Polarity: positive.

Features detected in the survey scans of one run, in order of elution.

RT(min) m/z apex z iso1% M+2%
16.29 495.462 1.9e1 - - -
16.29 357.257 1.5e1 - - -
16.30 619.586 6.7e1 - - -
16.30 565.547 6.5e1 - - -
16.30 672.634 5.8e1 - - -
16.30 589.545 5.6e1 - - -
16.30 532.477 4.8e1 - - -
16.30 480.461 3.0e1 - - -
16.30 478.432 2.2e1 - - -
16.31 553.555 6.6e1 - - -
16.31 633.600 6.1e1 - - -
16.31 583.589 5.2e1 - - -
16.31 730.719 2.8e1 - - -
16.32 658.622 7.0e1 - - -
16.32 614.560 6.0e1 - - -
16.32 639.656 4.3e1 - - -
16.32 494.463 3.9e1 - - -
16.32 103.957 3.5e1 - - -
16.32 657.601 3.1e1 - - -
16.32 685.438 1.9e1 - - -
16.32 313.243 1.8e1 - - -
16.32 454.434 1.7e1 - - -
16.33 534.498 7.0e1 - - -
16.33 628.587 6.5e1 - - -
16.33 619.597 5.7e1 - - -
16.33 569.573 5.4e1 - - -
16.33 661.652 3.7e1 - - -
16.33 685.635 2.3e1 - - -
16.33 141.989 2.1e1 - - -
16.34 572.528 5.1e1 - - -
16.34 559.494 3.1e1 - - -
16.34 627.542 2.6e1 - - -
16.34 326.874 2.2e1 - - -
16.34 802.790 2.1e1 - - -
16.34 571.488 2.0e1 - - -
16.34 517.451 1.9e1 - - -
16.34 773.778 1.1e1 - - -
16.35 638.657 6.4e1 - - -
16.35 597.611 5.2e1 - - -
16.35 589.536 4.7e1 - - -
16.35 712.659 2.7e1 - - -
16.35 492.450 2.4e1 - - -
16.35 711.647 1.7e1 - - -
16.35 772.759 1.2e1 - - -
16.35 593.583 6.9e1 - - -
16.35 527.545 2.9e1 - - -
16.35 500.520 2.8e1 - - -
16.35 283.224 1.5e1 - - -
16.36 642.585 5.5e1 - - -
16.36 670.616 5.4e1 - - -
16.36 649.627 5.3e1 - - -
16.36 563.521 4.7e1 - - -
16.36 546.498 4.7e1 - - -
16.36 139.991 3.4e1 - - -
16.36 518.472 3.3e1 - - -
16.36 497.492 3.0e1 - - -
16.36 136.019 2.1e1 - - -
16.36 766.724 1.6e1 - - -
16.37 664.669 6.2e1 - - -
16.37 677.665 4.8e1 - - -
16.37 523.507 4.4e1 - - -
16.37 700.681 3.6e1 - - -
16.37 341.268 2.6e1 - - -
16.38 512.512 7.1e1 - - -
16.38 635.614 6.3e1 - - -
16.38 430.914 6.0e1 - - -
16.38 615.554 4.7e1 - - -
16.38 498.503 4.4e1 - - -
16.38 726.675 2.3e1 - - -
16.38 421.317 1.6e1 - - -
16.38 663.440 1.5e1 - - -
16.39 654.618 5.4e1 - - -
16.39 549.511 5.1e1 - - -
16.39 663.659 4.7e1 - - -
16.39 675.649 4.1e1 - - -
16.39 634.872 2.7e1 - - -
16.39 102.094 1.5e1 - - -
16.39 543.455 1.4e1 - - -
16.40 575.531 4.5e1 - - -
16.40 677.684 3.0e1 - - -
16.40 585.501 2.9e1 - - -
16.40 498.910 2.9e1 - - -
16.40 669.598 2.5e1 - - -
16.40 115.084 2.3e1 - - -
16.40 502.442 1.7e1 - - -
16.40 124.089 1.3e1 - - -
16.40 591.559 6.1e1 - - -
16.40 553.545 4.9e1 - - -
16.40 684.632 4.2e1 - - -
16.40 184.987 3.6e1 - - -
16.40 625.539 2.4e1 - - -
16.40 507.473 2.3e1 - - -
16.41 688.666 5.7e1 - - -
16.41 600.554 5.1e1 - - -
16.41 139.984 3.3e1 - - -
16.41 513.522 2.5e1 - - -
16.41 397.304 2.2e1 - - -
16.41 401.940 2.0e1 - - -
16.41 721.718 1.7e1 - - -
16.41 476.408 1.4e1 - - -
16.41 479.435 1.2e1 - - -
16.42 581.580 7.3e1 - - -
16.42 678.687 6.8e1 - - -
16.42 605.575 6.6e1 - - -
16.42 603.555 5.6e1 - - -
16.42 539.519 5.1e1 - - -
16.42 643.582 4.1e1 - - -
16.42 561.509 3.8e1 - - -
16.42 492.458 2.9e1 - - -
16.43 577.541 5.2e1 - - -
16.43 496.485 4.3e1 - - -
16.43 714.685 3.6e1 - - -
16.43 837.597 3.4e1 - - -
16.43 355.277 2.2e1 - - -
16.43 341.256 1.9e1 - - -
16.43 758.765 1.8e1 - - -
16.43 794.546 1.7e1 - - -
16.44 690.677 6.3e1 - - -
16.44 656.610 4.8e1 - - -
16.44 728.687 3.3e1 - - -
16.44 573.505 3.3e1 - - -
16.44 693.718 2.7e1 - - -
16.44 705.706 2.6e1 - - -
16.44 105.951 1.3e1 - - -
16.45 609.612 6.2e1 - - -
16.45 617.568 5.0e1 - - -
16.45 569.574 4.4e1 - - -
16.45 470.466 2.6e1 - - -
16.45 170.093 2.1e1 - - -
16.46 650.661 7.3e1 - - -
16.46 591.566 5.8e1 - - -
16.46 793.569 4.0e1 - - -
16.46 710.644 2.9e1 - - -
16.46 139.990 2.2e1 - - -
16.46 802.794 1.6e1 - - -
16.46 526.531 6.5e1 - - -
16.46 534.492 6.4e1 - - -
16.46 551.526 5.9e1 - - -
16.46 600.545 5.1e1 - - -
16.46 498.497 4.7e1 - - -
16.46 525.516 4.1e1 - - -
16.46 671.624 3.4e1 - - -
16.46 654.585 3.2e1 - - -
16.46 612.638 2.8e1 - - -
16.46 507.455 2.5e1 - - -
16.46 469.920 2.2e1 - - -
16.46 516.444 2.2e1 - - -
16.46 486.505 2.1e1 - - -
16.46 421.338 2.0e1 - - -
16.47 603.569 6.0e1 - - -
16.47 672.644 5.4e1 - - -
16.47 651.641 4.4e1 - - -
16.47 730.709 3.1e1 - - -
16.47 685.623 2.3e1 - - -
16.47 543.572 2.0e1 - - -
16.47 751.519 1.9e1 - - -
16.48 647.612 5.6e1 - - -
16.48 508.480 5.6e1 - - -
16.48 506.462 4.6e1 - - -
16.48 728.706 3.9e1 - - -
16.48 732.726 3.4e1 - - -
16.48 513.523 3.0e1 - - -
16.48 528.536 2.7e1 - - -
16.48 585.497 2.6e1 - - -
16.48 748.760 1.5e1 - - -
16.49 413.270 5.1e1 - - -
16.49 537.511 4.1e1 - - -
16.49 686.648 4.1e1 - - -
16.49 547.499 3.6e1 - - -
16.49 675.664 3.5e1 - - -
16.49 494.462 3.4e1 - - -
16.49 693.696 2.4e1 - - -
16.49 304.974 1.5e1 - - -
16.49 197.978 1.2e1 - - -
16.50 563.522 5.1e1 - - -
16.50 656.598 4.4e1 - - -
16.50 675.650 3.9e1 - - -
16.50 556.579 3.8e1 1 51 -
16.50 484.483 3.4e1 - - -
16.50 571.497 2.6e1 - - -
16.50 521.486 2.6e1 - - -
16.50 559.482 2.6e1 - - -
16.50 745.585 1.5e1 - - -
16.51 605.567 6.5e1 - - -
16.51 565.540 5.2e1 - - -
16.51 684.634 4.3e1 - - -
16.51 566.889 3.5e1 - - -
16.51 504.449 2.2e1 - - -
16.51 383.296 2.0e1 - - -
16.51 750.692 1.1e1 - - -
16.51 775.766 1.1e1 - - -
16.51 664.667 6.7e1 - - -
16.51 556.565 5.2e1 - - -
16.51 599.519 3.3e1 - - -
16.52 631.592 5.8e1 - - -
16.52 628.571 5.5e1 - - -
16.52 686.657 5.3e1 - - -
16.52 539.530 4.8e1 - - -
16.52 640.562 3.1e1 - - -
16.52 529.546 1.2e1 - - -
